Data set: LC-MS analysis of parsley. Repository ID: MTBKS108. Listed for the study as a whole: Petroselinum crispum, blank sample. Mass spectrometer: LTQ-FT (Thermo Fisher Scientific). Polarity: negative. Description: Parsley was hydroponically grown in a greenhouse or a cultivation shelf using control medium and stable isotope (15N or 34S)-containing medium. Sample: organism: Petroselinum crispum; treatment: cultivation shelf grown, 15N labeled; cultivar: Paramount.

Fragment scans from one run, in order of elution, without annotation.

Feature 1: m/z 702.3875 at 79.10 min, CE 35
- mass=235.0231, height=72
- mass=445.9929, height=88
- mass=448.7029, height=88
- mass=476.5369, height=68
- mass=546.0422, height=99
- mass=606.3146, height=91
- mass=639.4012, height=78
- mass=656.1467, height=999
- mass=680.0711, height=69
- mass=684.4217, height=225

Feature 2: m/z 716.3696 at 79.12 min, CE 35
- mass=275.0184, height=288
- mass=429.1262, height=181
- mass=505.6082, height=204
- mass=547.2433, height=227
- mass=620.5186, height=316
- mass=670.1450, height=261
- mass=689.2770, height=208
- mass=697.9050, height=555
- mass=698.6213, height=999
- mass=699.2612, height=300

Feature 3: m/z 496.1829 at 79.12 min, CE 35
- mass=175.0719, height=999
- mass=417.3791, height=362
- mass=424.2523, height=655
- mass=458.3251, height=394
- mass=460.3916, height=484
- mass=477.3531, height=891
- mass=479.1145, height=801
- mass=480.3635, height=334
- mass=481.4495, height=297
- mass=493.2707, height=401

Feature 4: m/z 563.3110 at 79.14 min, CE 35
- mass=255.2540, height=26
- mass=269.1589, height=995
- mass=270.1161, height=28
- mass=431.2397, height=134
- mass=443.2673, height=67
- mass=503.4506, height=999
- mass=517.1783, height=56
- mass=545.2896, height=26

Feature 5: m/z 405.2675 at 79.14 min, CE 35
- mass=341.3115, height=240
- mass=359.2202, height=999
- mass=360.2467, height=42
- mass=361.3259, height=195
- mass=387.2913, height=97

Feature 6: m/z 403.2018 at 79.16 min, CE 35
- mass=165.1462, height=98
- mass=203.1903, height=226
- mass=255.2365, height=148
- mass=272.2332, height=188
- mass=273.3123, height=199
- mass=315.3785, height=88
- mass=339.3913, height=95
- mass=357.1397, height=148
- mass=359.3210, height=999
- mass=385.2728, height=104

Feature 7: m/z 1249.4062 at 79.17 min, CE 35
- mass=755.4350, height=123
- mass=919.2874, height=442
- mass=935.2305, height=170
- mass=936.3052, height=81
- mass=937.4124, height=462
- mass=1057.4424, height=82
- mass=1085.3639, height=288
- mass=1110.3700, height=506
- mass=1111.4666, height=999
- mass=1129.3289, height=213

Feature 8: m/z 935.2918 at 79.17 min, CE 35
- mass=553.3089, height=74
- mass=622.5643, height=180
- mass=623.4484, height=999
- mass=677.2336, height=195
- mass=755.0463, height=122
- mass=771.3212, height=338
- mass=787.4755, height=102
- mass=797.3821, height=250
- mass=815.2278, height=307
- mass=891.3209, height=89

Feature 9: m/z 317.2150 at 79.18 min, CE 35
- mass=299.2729, height=999
- mass=301.3275, height=22

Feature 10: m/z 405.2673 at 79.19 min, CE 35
- mass=341.4202, height=234
- mass=359.2070, height=999
- mass=361.3031, height=89
- mass=387.2778, height=143

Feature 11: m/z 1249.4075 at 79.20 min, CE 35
- mass=754.9271, height=178
- mass=919.2136, height=475
- mass=937.4097, height=359
- mass=990.8192, height=189
- mass=1023.6364, height=145
- mass=1085.6401, height=146
- mass=1109.6245, height=176
- mass=1110.4741, height=652
- mass=1111.4993, height=999
- mass=1129.4109, height=144

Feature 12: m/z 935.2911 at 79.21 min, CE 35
- mass=381.0756, height=136
- mass=459.3653, height=66
- mass=553.2299, height=74
- mass=622.7626, height=188
- mass=623.4135, height=999
- mass=677.4094, height=110
- mass=771.4235, height=221
- mass=787.2425, height=101
- mass=797.3079, height=149
- mass=815.2645, height=197

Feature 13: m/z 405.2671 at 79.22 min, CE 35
- mass=148.9529, height=51
- mass=319.1013, height=25
- mass=341.3211, height=242
- mass=359.2104, height=999
- mass=361.3181, height=80
- mass=377.4377, height=27
- mass=387.3432, height=114

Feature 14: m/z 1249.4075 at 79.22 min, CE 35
- mass=773.4802, height=21
- mass=919.2605, height=85
- mass=935.4093, height=34
- mass=937.3243, height=61
- mass=938.3325, height=29
- mass=1111.3420, height=999
- mass=1112.4883, height=87
- mass=1129.3372, height=81

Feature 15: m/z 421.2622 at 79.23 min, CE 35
- mass=227.1106, height=84
- mass=325.3694, height=372
- mass=339.3431, height=286
- mass=343.2305, height=74
- mass=357.2657, height=999
- mass=359.2368, height=85
- mass=375.1725, height=465
- mass=377.3769, height=340
- mass=389.4245, height=140
- mass=403.2686, height=249

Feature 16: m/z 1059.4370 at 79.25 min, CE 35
- mass=395.1224, height=122
- mass=509.2811, height=203
- mass=543.1841, height=500
- mass=747.0828, height=236
- mass=757.4219, height=120
- mass=801.2013, height=999
- mass=894.8688, height=246
- mass=921.3201, height=160
- mass=939.2603, height=918
- mass=1041.5652, height=226

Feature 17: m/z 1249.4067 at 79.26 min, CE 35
- mass=817.1132, height=83
- mass=919.3185, height=372
- mass=937.4789, height=165
- mass=1057.4641, height=51
- mass=1084.0944, height=52
- mass=1085.3567, height=96
- mass=1109.5154, height=51
- mass=1110.5559, height=304
- mass=1111.4645, height=999
- mass=1129.3063, height=95

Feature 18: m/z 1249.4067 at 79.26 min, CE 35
- mass=919.3103, height=75
- mass=920.3478, height=31
- mass=937.3374, height=50
- mass=1111.3125, height=999
- mass=1112.4805, height=68
- mass=1129.1854, height=27

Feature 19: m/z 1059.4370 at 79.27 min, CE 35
- mass=509.2833, height=230
- mass=525.2116, height=166
- mass=543.4048, height=456
- mass=544.2041, height=275
- mass=757.9624, height=162
- mass=801.5106, height=825
- mass=802.4498, height=784
- mass=896.5131, height=154
- mass=940.2129, height=999
- mass=1014.2341, height=209

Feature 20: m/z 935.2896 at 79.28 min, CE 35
- mass=609.4002, height=71
- mass=622.3893, height=76
- mass=623.3101, height=999
- mass=677.4394, height=77
- mass=755.2831, height=104
- mass=771.2772, height=427
- mass=787.3112, height=154
- mass=797.4165, height=183
- mass=815.2473, height=458
- mass=891.2918, height=82

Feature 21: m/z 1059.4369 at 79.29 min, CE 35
- mass=491.1765, height=84
- mass=509.2552, height=141
- mass=543.2131, height=814
- mass=757.4794, height=142
- mass=767.3036, height=110
- mass=800.7819, height=148
- mass=801.4102, height=999
- mass=921.3296, height=135
- mass=939.3455, height=371
- mass=1041.3618, height=78

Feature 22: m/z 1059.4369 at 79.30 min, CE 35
- mass=509.1835, height=94
- mass=543.2030, height=510
- mass=544.3162, height=76
- mass=768.4761, height=83
- mass=783.4975, height=93
- mass=784.4045, height=114
- mass=801.3157, height=999
- mass=802.3698, height=931
- mass=922.2522, height=119
- mass=940.3374, height=338

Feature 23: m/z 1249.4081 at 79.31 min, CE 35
- mass=919.3234, height=46
- mass=937.3988, height=26
- mass=1111.3279, height=999
- mass=1112.4935, height=47
- mass=1129.3003, height=23

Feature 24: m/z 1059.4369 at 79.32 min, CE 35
- mass=543.2042, height=386
- mass=544.2450, height=329
- mass=545.2025, height=999
- mass=758.5333, height=245
- mass=759.3325, height=201
- mass=785.1632, height=186
- mass=801.2454, height=613
- mass=802.5620, height=937
- mass=803.5066, height=792
- mass=941.3340, height=207

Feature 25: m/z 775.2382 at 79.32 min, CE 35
- mass=315.2455, height=244
- mass=329.1729, height=171
- mass=343.3176, height=219
- mass=419.3204, height=180
- mass=445.2820, height=345
- mass=462.1478, height=999
- mass=463.3489, height=569
- mass=623.5185, height=138
- mass=637.1371, height=897
- mass=728.8779, height=211

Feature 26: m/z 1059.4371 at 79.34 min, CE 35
- mass=491.3010, height=93
- mass=509.2825, height=106
- mass=542.1743, height=223
- mass=543.1573, height=524
- mass=757.5462, height=133
- mass=783.2279, height=106
- mass=800.3025, height=642
- mass=801.3444, height=999
- mass=939.3650, height=86
- mass=1015.4674, height=107

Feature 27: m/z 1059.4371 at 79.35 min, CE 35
- mass=509.2426, height=82
- mass=525.1896, height=108
- mass=542.1781, height=64
- mass=543.1979, height=633
- mass=544.2348, height=130
- mass=757.4427, height=70
- mass=758.4024, height=62
- mass=783.5929, height=56
- mass=801.2690, height=999
- mass=802.3828, height=464

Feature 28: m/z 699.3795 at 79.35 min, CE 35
- mass=339.4033, height=25
- mass=397.2081, height=112
- mass=653.2919, height=999
- mass=663.3919, height=21

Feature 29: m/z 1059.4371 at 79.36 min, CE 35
- mass=491.2638, height=98
- mass=509.3564, height=137
- mass=543.2286, height=386
- mass=544.2828, height=200
- mass=545.3359, height=195
- mass=758.3090, height=148
- mass=801.3324, height=452
- mass=802.3218, height=999
- mass=803.3427, height=399
- mass=1043.3973, height=64

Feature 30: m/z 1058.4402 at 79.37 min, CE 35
- mass=378.1727, height=92
- mass=508.2153, height=244
- mass=542.2716, height=696
- mass=721.0488, height=80
- mass=756.3057, height=99
- mass=800.2612, height=999
- mass=809.3920, height=78
- mass=865.6459, height=99
- mass=996.0140, height=81
- mass=1040.4739, height=368

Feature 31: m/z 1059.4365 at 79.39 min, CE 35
- mass=379.1909, height=67
- mass=509.2637, height=151
- mass=525.1134, height=92
- mass=543.1981, height=559
- mass=544.1983, height=363
- mass=545.3950, height=419
- mass=758.3568, height=114
- mass=801.2134, height=377
- mass=802.3262, height=999
- mass=803.3251, height=822

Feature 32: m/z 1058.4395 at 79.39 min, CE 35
- mass=508.1417, height=272
- mass=541.1658, height=243
- mass=542.1548, height=251
- mass=756.1246, height=172
- mass=765.6828, height=206
- mass=799.5986, height=490
- mass=800.4128, height=999
- mass=1013.9587, height=202
- mass=1040.6992, height=185
- mass=1041.6423, height=145

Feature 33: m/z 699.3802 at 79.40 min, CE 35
- mass=235.1079, height=57
- mass=309.2874, height=78
- mass=313.2990, height=23
- mass=397.2943, height=32
- mass=409.2983, height=21
- mass=423.2953, height=54
- mass=531.6307, height=47
- mass=571.4330, height=30
- mass=653.2983, height=999
- mass=683.2856, height=43

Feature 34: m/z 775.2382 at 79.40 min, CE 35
- mass=315.1858, height=250
- mass=329.1920, height=291
- mass=391.3251, height=200
- mass=434.0700, height=322
- mass=445.1356, height=167
- mass=462.1561, height=999
- mass=463.3363, height=554
- mass=503.3677, height=626
- mass=636.6064, height=171
- mass=637.2212, height=478

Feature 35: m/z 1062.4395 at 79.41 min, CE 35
- mass=345.1697, height=107
- mass=493.1523, height=153
- mass=527.0457, height=146
- mass=543.2393, height=130
- mass=545.0409, height=600
- mass=546.0699, height=138
- mass=785.2667, height=126
- mass=802.5306, height=230
- mass=803.3265, height=641
- mass=804.3979, height=999

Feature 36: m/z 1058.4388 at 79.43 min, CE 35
- mass=508.3239, height=109
- mass=542.2227, height=623
- mass=722.5156, height=84
- mass=748.2814, height=104
- mass=782.4642, height=128
- mass=800.3210, height=999
- mass=962.5948, height=90
- mass=968.5674, height=107
- mass=1014.6329, height=328
- mass=1040.8207, height=92

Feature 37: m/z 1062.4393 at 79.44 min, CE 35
- mass=544.1061, height=237
- mass=545.4093, height=461
- mass=546.4391, height=441
- mass=726.3657, height=197
- mass=786.1145, height=223
- mass=802.6116, height=999
- mass=803.6848, height=286
- mass=804.2870, height=876
- mass=1018.4868, height=167
- mass=1047.8987, height=171

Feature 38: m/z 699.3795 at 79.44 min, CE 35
- mass=309.1805, height=43
- mass=397.1586, height=55
- mass=545.5666, height=94
- mass=549.3508, height=79
- mass=625.9839, height=46
- mass=637.2870, height=36
- mass=653.3069, height=999
- mass=655.7226, height=55
- mass=667.4071, height=44
- mass=683.7947, height=92

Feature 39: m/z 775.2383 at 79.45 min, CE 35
- mass=315.1888, height=151
- mass=329.2248, height=395
- mass=343.1975, height=237
- mass=391.2195, height=239
- mass=419.4029, height=380
- mass=462.2590, height=999
- mass=463.2321, height=573
- mass=475.3257, height=202
- mass=503.3815, height=636
- mass=655.1246, height=125

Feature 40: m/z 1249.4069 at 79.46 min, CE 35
- mass=919.2521, height=25
- mass=920.3682, height=49
- mass=937.3541, height=28
- mass=938.4453, height=43
- mass=939.3180, height=36
- mass=1086.4187, height=38
- mass=1111.5801, height=190
- mass=1112.3999, height=999
- mass=1113.3687, height=54
- mass=1130.3329, height=62

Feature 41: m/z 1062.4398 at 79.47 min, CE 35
- mass=510.3902, height=128
- mass=544.3570, height=177
- mass=545.2435, height=281
- mass=546.1664, height=241
- mass=759.6633, height=108
- mass=760.5748, height=93
- mass=801.2666, height=98
- mass=802.1993, height=309
- mass=803.2842, height=999
- mass=804.3621, height=780

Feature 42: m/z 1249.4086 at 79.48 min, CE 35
- mass=625.2528, height=23
- mass=626.3790, height=33
- mass=938.2620, height=54
- mass=992.3445, height=25
- mass=1086.2026, height=49
- mass=1111.4530, height=149
- mass=1112.3943, height=999
- mass=1113.4612, height=42
- mass=1130.1240, height=92
- mass=1131.2378, height=29

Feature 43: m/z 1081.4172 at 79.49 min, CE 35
- mass=371.3331, height=123
- mass=513.0449, height=109
- mass=563.4103, height=181
- mass=565.2767, height=992
- mass=713.1999, height=164
- mass=748.6586, height=228
- mass=750.7625, height=133
- mass=823.2435, height=999
- mass=997.9062, height=117
- mass=1056.8892, height=91

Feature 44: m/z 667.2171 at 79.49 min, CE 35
- mass=465.3591, height=445
- mass=473.3237, height=735
- mass=503.0569, height=888
- mass=505.3886, height=999
- mass=533.1186, height=358
- mass=604.7292, height=328
- mass=621.9494, height=482
- mass=623.3898, height=618
- mass=648.6953, height=540
- mass=649.4280, height=404

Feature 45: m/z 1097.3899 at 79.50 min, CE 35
- mass=785.5733, height=724
- mass=803.5570, height=446
- mass=819.3214, height=511
- mass=839.1620, height=895
- mass=973.3335, height=360
- mass=1007.0496, height=425
- mass=1035.8225, height=342
- mass=1053.7612, height=328
- mass=1055.7566, height=762
- mass=1082.2405, height=999

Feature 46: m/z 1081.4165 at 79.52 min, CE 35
- mass=371.2518, height=167
- mass=385.0999, height=111
- mass=565.4122, height=260
- mass=595.9193, height=224
- mass=749.9872, height=165
- mass=785.8311, height=122
- mass=823.3784, height=999
- mass=895.7230, height=148
- mass=1019.1021, height=140
- mass=1029.6741, height=130

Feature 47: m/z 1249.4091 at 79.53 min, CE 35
- mass=625.3254, height=79
- mass=937.4585, height=92
- mass=938.3413, height=132
- mass=1086.4332, height=58
- mass=1111.6155, height=211
- mass=1112.3881, height=999
- mass=1113.3940, height=70
- mass=1129.4412, height=56
- mass=1130.3416, height=311
- mass=1131.4199, height=62

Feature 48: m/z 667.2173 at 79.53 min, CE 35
- mass=473.3938, height=483
- mass=475.3531, height=381
- mass=505.2918, height=613
- mass=533.3550, height=370
- mass=542.2787, height=310
- mass=547.2285, height=519
- mass=571.1358, height=278
- mass=620.5448, height=569
- mass=621.3516, height=350
- mass=648.9742, height=999

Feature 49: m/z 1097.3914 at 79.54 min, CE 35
- mass=457.3561, height=208
- mass=547.2407, height=164
- mass=786.8167, height=262
- mass=821.2778, height=542
- mass=833.2391, height=600
- mass=839.2499, height=999
- mass=946.4619, height=180
- mass=1051.4612, height=211
- mass=1053.3822, height=330
- mass=1079.2784, height=471

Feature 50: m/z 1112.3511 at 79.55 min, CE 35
- mass=329.2520, height=212
- mass=597.0656, height=390
- mass=701.2236, height=178
- mass=837.2594, height=606
- mass=839.3390, height=239
- mass=853.5840, height=156
- mass=854.7396, height=999
- mass=855.4341, height=807
- mass=917.2106, height=148
- mass=949.4877, height=153

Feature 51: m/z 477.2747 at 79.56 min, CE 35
- mass=279.2666, height=999

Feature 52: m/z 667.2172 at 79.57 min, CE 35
- mass=313.3323, height=251
- mass=325.3376, height=265
- mass=446.4542, height=283
- mass=473.1648, height=999
- mass=523.5958, height=659
- mass=538.4283, height=399
- mass=545.0500, height=314
- mass=563.2018, height=227
- mass=621.3161, height=685
- mass=631.3791, height=250

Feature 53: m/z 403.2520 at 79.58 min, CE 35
- mass=261.2989, height=64
- mass=273.1809, height=154
- mass=287.2190, height=57
- mass=326.3727, height=47
- mass=339.3553, height=845
- mass=347.1887, height=86
- mass=357.2569, height=697
- mass=359.3004, height=999
- mass=374.6780, height=66
- mass=385.2995, height=337

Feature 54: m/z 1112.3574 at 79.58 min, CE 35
- mass=489.3108, height=95
- mass=596.9182, height=357
- mass=604.8444, height=114
- mass=701.1827, height=134
- mass=741.4169, height=97
- mass=839.0485, height=237
- mass=855.3488, height=999
- mass=959.1478, height=123
- mass=1013.6058, height=90
- mass=1091.4941, height=178

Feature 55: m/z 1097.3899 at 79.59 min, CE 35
- mass=581.2279, height=999
- mass=603.4646, height=408
- mass=838.1675, height=390
- mass=839.5294, height=430
- mass=876.4602, height=230
- mass=899.4974, height=433
- mass=1001.6188, height=504
- mass=1027.9231, height=619
- mass=1062.5664, height=285
- mass=1091.5226, height=457

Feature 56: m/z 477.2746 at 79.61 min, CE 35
- mass=279.2756, height=999

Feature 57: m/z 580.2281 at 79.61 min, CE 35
- mass=423.5193, height=313
- mass=446.1994, height=329
- mass=520.4741, height=393
- mass=521.7240, height=562
- mass=534.2189, height=462
- mass=535.5786, height=529
- mass=544.3779, height=357
- mass=561.4570, height=416
- mass=562.4452, height=999
- mass=563.4031, height=382

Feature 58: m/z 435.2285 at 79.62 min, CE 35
- mass=209.0429, height=50
- mass=235.1340, height=55
- mass=289.3365, height=69
- mass=307.2525, height=114
- mass=341.3676, height=55
- mass=359.4064, height=299
- mass=376.2378, height=80
- mass=391.3606, height=999
- mass=403.2961, height=348
- mass=417.3119, height=131

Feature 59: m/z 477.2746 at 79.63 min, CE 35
- mass=279.2355, height=999
- mass=280.2617, height=264

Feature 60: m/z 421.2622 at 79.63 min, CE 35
- mass=317.3415, height=299
- mass=321.2462, height=173
- mass=349.4082, height=73
- mass=357.4360, height=999
- mass=361.3501, height=64
- mass=375.1062, height=224
- mass=377.1374, height=233
- mass=385.0507, height=94
- mass=389.1157, height=163
- mass=403.3568, height=315
